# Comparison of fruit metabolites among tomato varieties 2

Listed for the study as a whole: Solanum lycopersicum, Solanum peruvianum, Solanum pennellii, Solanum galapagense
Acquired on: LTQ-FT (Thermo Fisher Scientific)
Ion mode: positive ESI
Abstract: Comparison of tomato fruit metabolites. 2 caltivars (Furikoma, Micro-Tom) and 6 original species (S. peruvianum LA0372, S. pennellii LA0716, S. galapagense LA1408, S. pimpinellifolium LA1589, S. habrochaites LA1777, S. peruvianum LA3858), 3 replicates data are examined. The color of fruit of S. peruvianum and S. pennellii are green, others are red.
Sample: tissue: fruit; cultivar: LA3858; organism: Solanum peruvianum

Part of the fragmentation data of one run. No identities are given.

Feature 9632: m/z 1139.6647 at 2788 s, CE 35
1010.486	42
1053.610	33
1081.558	999
1082.622	36
1111.590	30
1121.571	383

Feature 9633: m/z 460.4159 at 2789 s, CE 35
137.987	143
145.096	70
191.214	58
217.093	35
237.745	92
242.089	63
243.259	78
255.106	23
263.213	34
287.276	175
301.144	79
307.130	47
321.336	52
325.304	96
327.287	56
330.362	82
338.220	141
345.127	83
356.426	58
378.840	250
382.090	115
385.239	139
386.303	56
399.271	32
400.297	113
404.163	226
405.310	145
410.821	74
414.469	206
416.470	149
423.971	116
424.703	266
425.446	320
442.520	999
443.336	341
452.042	125

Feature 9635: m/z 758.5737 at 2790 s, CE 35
359.056	20
423.424	101
478.252	151
479.170	86
481.472	157
496.233	479
498.255	105
500.471	76
502.463	934
503.420	186
510.353	73
520.388	150
536.410	198
537.508	200
562.708	147
568.394	349
573.505	999
575.305	559
579.254	174
581.943	78
617.010	204
617.789	358
646.777	65
670.927	169
722.660	137
741.662	48

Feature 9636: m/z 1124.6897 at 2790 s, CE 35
864.450	21
994.773	25
995.640	70
1038.605	35
1065.793	254
1066.658	999
1067.695	40
1096.598	40
1105.865	58
1106.622	250

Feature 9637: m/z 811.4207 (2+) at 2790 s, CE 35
308.142	31
555.242	23
665.744	26
666.530	130
680.268	471
681.051	160
682.179	21
722.770	108
723.425	40
727.961	34
728.636	30
736.755	999
737.474	360
788.483	181
789.532	20
793.275	39
793.996	62
802.250	53
994.537	37
995.498	46
1065.454	22
1066.462	62
1067.429	27
1164.519	87
1165.574	156
1166.512	66
1221.434	30
1222.614	107

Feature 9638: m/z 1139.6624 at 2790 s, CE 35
1010.594	34
1053.582	30
1081.541	999
1082.560	35
1111.685	34
1121.600	381

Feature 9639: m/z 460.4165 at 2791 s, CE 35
164.007	45
195.161	52
207.119	130
260.261	57
273.337	49
284.296	182
287.217	176
297.808	81
301.317	82
304.284	61
316.361	80
321.389	45
329.698	76
331.691	287
333.230	49
340.267	45
351.038	117
358.336	45
377.154	52
379.132	100
392.278	126
397.655	97
401.436	97
414.492	142
416.750	74
419.047	163
422.371	301
424.901	152
425.503	188
426.714	59
432.267	91
433.409	69
442.451	485
443.285	999
451.201	207
451.810	219

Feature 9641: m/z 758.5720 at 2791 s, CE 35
281.084	420
313.280	113
319.309	196
327.026	204
340.691	155
350.052	104
355.073	63
366.274	270
406.433	188
409.275	86
428.477	509
466.206	195
478.380	620
496.424	753
500.792	207
501.721	151
502.572	535
504.135	158
506.289	180
520.007	646
528.604	371
573.435	436
575.352	96
586.615	329
588.966	131
616.720	67
617.623	199
629.037	999
660.542	162
734.167	251
740.132	218
741.343	334

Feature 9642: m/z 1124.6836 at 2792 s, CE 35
995.597	53
1038.652	30
1066.523	999
1067.665	34
1096.644	32
1106.599	224

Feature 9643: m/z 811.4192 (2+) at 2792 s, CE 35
308.307	43
439.204	22
456.391	25
665.994	43
666.605	125
679.863	145
680.570	543
722.963	160
727.742	40
728.389	34
736.776	999
737.462	335
788.475	234
789.383	24
793.689	99
794.557	34
802.169	38
994.389	26
995.478	56
1065.454	53
1066.483	77
1067.511	34
1164.483	102
1165.499	211
1166.485	61
1221.482	36
1222.496	67
1223.552	39

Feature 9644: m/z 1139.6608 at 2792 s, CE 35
1010.533	38
1053.565	31
1081.545	999
1082.513	25
1111.553	29
1121.573	385

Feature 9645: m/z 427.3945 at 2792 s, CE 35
127.164	90
135.153	176
137.162	49
149.181	195
161.168	104
163.182	192
173.207	76
197.074	72
203.215	250
217.260	543
219.137	82
229.250	47
243.305	90
245.206	188
257.315	59
259.318	199
269.149	39
271.256	91
277.219	54
285.268	115
289.332	56
291.309	98
301.287	64
305.225	43
319.387	43
325.281	100
329.363	112
331.276	196
341.409	305
343.365	72
344.754	44
353.329	45
357.378	128
371.408	265
385.408	121
409.415	999

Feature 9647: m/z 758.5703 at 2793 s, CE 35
267.114	35
313.230	32
319.380	30
327.115	50
341.309	75
395.390	114
426.180	35
461.766	81
478.333	265
481.415	57
485.182	150
496.410	207
497.384	200
499.582	109
502.249	476
505.355	84
512.273	49
519.450	234
520.211	208
542.709	99
573.566	999
617.447	307
621.010	57
624.303	32
700.916	92
712.535	60
713.508	41
726.416	66
740.695	247

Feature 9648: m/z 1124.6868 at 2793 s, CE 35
864.591	24
994.705	21
995.583	65
1038.638	28
1065.740	162
1066.602	999
1067.604	30
1096.628	39
1106.070	63
1106.679	206

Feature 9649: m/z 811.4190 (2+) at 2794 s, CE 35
666.234	92
667.019	30
680.417	528
681.504	31
722.942	126
727.898	26
728.546	32
736.940	999
737.889	49
788.485	145
793.651	59
801.988	30
995.460	39
1065.431	30
1066.526	52
1164.597	45
1165.542	165
1166.606	43
1221.472	30
1222.500	72

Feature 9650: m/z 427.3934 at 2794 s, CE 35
127.134	57
135.087	128
137.097	68
147.184	71
149.090	196
161.188	97
173.225	85
175.197	91
177.216	288
185.206	53
187.163	69
191.203	141
201.192	55
203.231	205
211.199	82
217.240	424
229.222	46
231.232	324
245.285	97
261.197	56
273.297	47
285.261	106
287.340	155
289.112	53
299.289	71
301.225	56
305.251	54
317.309	216
325.369	75
341.325	294
343.226	46
345.386	211
357.317	118
371.301	213
385.414	61
409.457	999

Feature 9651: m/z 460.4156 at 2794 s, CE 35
161.043	150
169.065	93
184.920	238
198.004	118
203.158	118
248.267	127
264.195	104
266.961	123
282.067	104
309.160	95
316.315	126
324.878	237
325.893	186
331.655	92
340.832	155
342.335	185
360.403	87
375.125	136
376.351	162
378.874	415
380.076	113
386.461	114
396.318	254
402.298	102
414.290	257
415.148	114
424.222	184
424.950	186
425.766	92
431.652	154
432.366	120
440.465	167
442.305	754
443.282	778
451.746	999
452.860	130

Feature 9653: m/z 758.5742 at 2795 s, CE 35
281.020	106
325.110	107
327.242	22
429.117	77
450.963	49
452.127	28
453.310	63
478.496	285
484.257	54
496.360	457
497.338	50
502.428	999
512.123	43
519.260	202
520.477	31
522.027	131
573.372	221
602.626	39
617.100	100
629.269	44
657.613	20
680.332	48
705.379	37
720.821	61
739.592	72
740.765	91

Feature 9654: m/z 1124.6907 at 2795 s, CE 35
864.568	24
994.738	30
995.659	58
1038.563	28
1065.566	284
1066.570	999
1067.616	37
1096.611	47
1105.687	65
1106.614	244

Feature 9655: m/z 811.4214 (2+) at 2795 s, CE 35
666.239	102
666.996	28
680.241	362
681.035	165
722.934	116
728.095	52
736.913	999
737.889	40
788.505	173
793.239	27
793.983	52
802.145	38
994.477	20
995.416	29
1065.376	29
1066.483	57
1164.642	77
1165.548	151
1166.516	31
1221.636	21
1222.603	79
1223.599	29

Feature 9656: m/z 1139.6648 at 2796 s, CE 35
1010.484	42
1053.554	24
1081.569	999
1082.515	33
1111.505	25
1121.535	360

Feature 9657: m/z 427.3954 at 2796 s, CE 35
127.097	66
135.094	112
147.183	56
149.105	226
161.152	106
163.069	214
173.137	99
177.122	306
189.173	156
191.117	186
201.175	59
203.173	95
205.163	62
215.255	85
217.267	395
219.246	87
229.291	55
245.250	126
261.232	64
277.156	65
285.289	161
287.266	169
291.259	51
301.181	109
303.364	197
315.374	60
317.263	174
325.314	54
331.406	64
341.355	209
343.334	95
345.329	162
357.386	225
371.367	258
385.341	71
409.400	999

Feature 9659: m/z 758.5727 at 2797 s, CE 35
243.296	36
281.027	185
296.771	84
319.236	43
341.058	23
343.339	23
358.842	35
422.357	68
428.856	60
477.487	177
478.267	236
495.658	91
496.338	664
502.217	709
503.414	60
504.669	93
512.285	36
519.527	222
536.182	93
543.572	94
573.497	999
579.104	23
584.187	25
585.791	38
611.513	46
617.434	114
660.611	135
709.335	51
712.810	60
735.457	29
737.082	42
738.185	71
739.291	23
740.738	105
742.292	42

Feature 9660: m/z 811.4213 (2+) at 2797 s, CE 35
456.244	20
666.218	82
667.004	23
679.829	66
680.478	373
681.322	27
722.839	130
723.698	46
728.108	47
736.898	999
737.998	39
788.419	149
789.223	34
793.624	72
801.826	23
995.468	21
1065.628	36
1066.560	69
1164.505	49
1165.431	146
1166.363	38
1221.715	28
1222.523	57

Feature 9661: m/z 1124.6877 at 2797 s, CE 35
864.534	22
994.727	24
995.612	71
1038.674	31
1065.801	262
1066.656	999
1067.567	34
1096.674	45
1105.798	45
1106.670	266

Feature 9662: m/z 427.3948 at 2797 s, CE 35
127.120	55
133.150	51
135.159	111
137.144	67
147.151	65
163.206	252
175.209	105
191.208	192
193.221	69
203.199	224
205.218	77
217.232	373
219.261	57
233.268	102
245.196	100
259.183	175
261.277	82
271.252	87
273.191	79
277.261	63
285.180	130
287.310	119
289.184	52
299.345	100
301.342	51
315.318	50
317.321	102
325.392	60
331.340	65
341.327	278
343.060	71
345.284	174
357.400	89
371.366	125
385.261	61
409.297	999

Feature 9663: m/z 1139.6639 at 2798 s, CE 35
1010.536	37
1053.593	27
1081.553	999
1082.513	32
1111.595	25
1121.551	378

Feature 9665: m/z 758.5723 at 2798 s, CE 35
265.213	57
281.318	68
334.373	177
350.231	166
364.322	207
436.346	36
465.540	271
478.489	388
481.401	105
496.393	352
501.279	37
502.419	999
503.247	138
519.329	343
520.433	143
535.974	79
553.517	112
563.482	118
573.389	908
575.625	89
617.713	161
628.372	78
636.005	92
660.449	78
699.570	45
712.300	171
713.002	57
722.365	75
726.134	276
736.518	121
737.791	92
742.650	37

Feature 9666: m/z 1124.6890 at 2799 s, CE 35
864.532	24
995.637	71
1038.616	43
1065.921	199
1066.641	999
1067.723	40
1096.673	43
1106.614	288

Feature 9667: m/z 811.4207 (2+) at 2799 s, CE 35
308.176	30
666.234	127
666.920	37
680.203	440
680.933	168
722.811	104
723.541	62
728.052	50
736.791	999
737.406	288
738.087	29
788.492	245
793.295	54
794.007	84
802.115	27
994.413	31
995.415	31
1065.462	41
1066.516	74
1164.551	84
1165.521	177
1166.579	56
1221.440	38
1222.566	82
1223.536	37

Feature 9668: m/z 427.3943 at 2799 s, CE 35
123.151	42
127.091	69
147.066	65
161.180	64
173.094	37
177.149	223
179.126	50
187.240	49
189.172	143
191.171	146
203.219	137
205.217	85
217.246	432
219.274	51
231.262	345
232.928	50
245.288	121
249.270	51
259.139	171
287.206	175
299.311	43
301.326	38
303.309	151
313.375	61
317.298	135
327.289	62
329.265	44
331.287	108
341.410	269
343.315	159
345.235	130
353.422	39
357.360	72
367.390	44
371.222	113
409.426	999

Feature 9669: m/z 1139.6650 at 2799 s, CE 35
1010.632	39
1053.565	27
1081.556	999
1082.685	26
1111.495	30
1121.567	360

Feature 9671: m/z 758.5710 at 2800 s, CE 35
231.221	31
248.842	118
281.087	82
295.285	74
327.229	84
337.078	119
340.880	229
380.828	119
406.341	212
436.074	44
441.516	220
455.306	188
456.425	154
457.796	95
467.776	62
478.302	321
496.546	999
501.463	273
502.586	684
520.416	229
554.174	37
565.253	197
573.433	820
601.379	224
617.206	137
619.100	104
691.636	82
700.041	205
701.445	110
717.476	41
733.295	63
739.611	90
740.527	225
741.452	456

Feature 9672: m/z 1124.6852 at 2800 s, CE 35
994.609	28
995.615	69
1038.657	35
1065.592	233
1066.599	999
1067.576	31
1096.617	30
1105.811	66
1106.641	212

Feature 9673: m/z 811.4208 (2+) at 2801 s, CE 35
666.206	89
666.888	43
679.831	78
680.453	419
722.809	86
723.620	34
728.025	65
736.966	999
737.964	36
788.432	131
789.164	49
793.547	93
794.442	25
801.979	37
994.535	20
995.351	35
1065.524	31
1066.519	38
1067.560	21
1164.542	65
1165.507	161
1166.508	48
1221.536	28
1222.539	88

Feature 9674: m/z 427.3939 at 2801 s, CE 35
121.163	38
127.089	66
135.129	135
149.150	227
163.173	172
173.202	68
175.117	170
187.213	43
189.213	171
191.243	140
203.200	173
217.251	385
229.237	61
231.249	306
233.119	56
243.219	43
245.247	120
261.304	39
263.233	85
271.338	78
277.304	79
287.314	141
289.292	90
299.260	78
303.297	131
317.318	119
329.291	89
331.377	95
339.309	57
341.329	285
343.274	62
345.329	260
353.264	52
357.375	105
371.399	113
409.406	999

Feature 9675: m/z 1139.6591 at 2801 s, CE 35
1010.524	42
1053.578	30
1081.561	999
1082.634	27
1111.504	26
1121.604	388

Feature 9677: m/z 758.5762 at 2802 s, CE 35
281.139	362
289.860	66
358.766	295
390.242	24
426.703	71
441.292	206
445.380	53
465.282	127
478.400	886
496.265	579
501.884	999
502.759	479
519.158	275
520.211	66
521.442	79
535.790	163
547.623	24
564.338	128
573.060	212
573.740	169
575.789	153
585.217	85
665.955	71
673.593	27
700.090	52
729.396	88
740.314	31
741.220	61

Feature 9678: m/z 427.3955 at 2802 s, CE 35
127.165	80
135.173	105
137.178	45
147.177	59
159.202	56
161.154	62
163.190	231
175.193	150
191.207	126
201.254	60
205.205	59
215.276	55
217.265	360
219.219	58
231.186	370
233.213	84
245.240	147
257.236	49
261.243	47
263.216	47
271.271	51
287.301	128
289.219	57
299.351	56
301.234	53
305.282	46
315.290	66
317.308	177
329.407	60
331.292	133
343.378	62
345.237	180
357.214	115
371.354	163
385.363	75
409.398	999

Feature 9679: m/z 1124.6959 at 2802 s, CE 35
994.827	22
995.578	61
1038.537	43
1065.752	177
1066.608	999
1067.574	30
1096.700	38
1106.036	69
1106.664	207
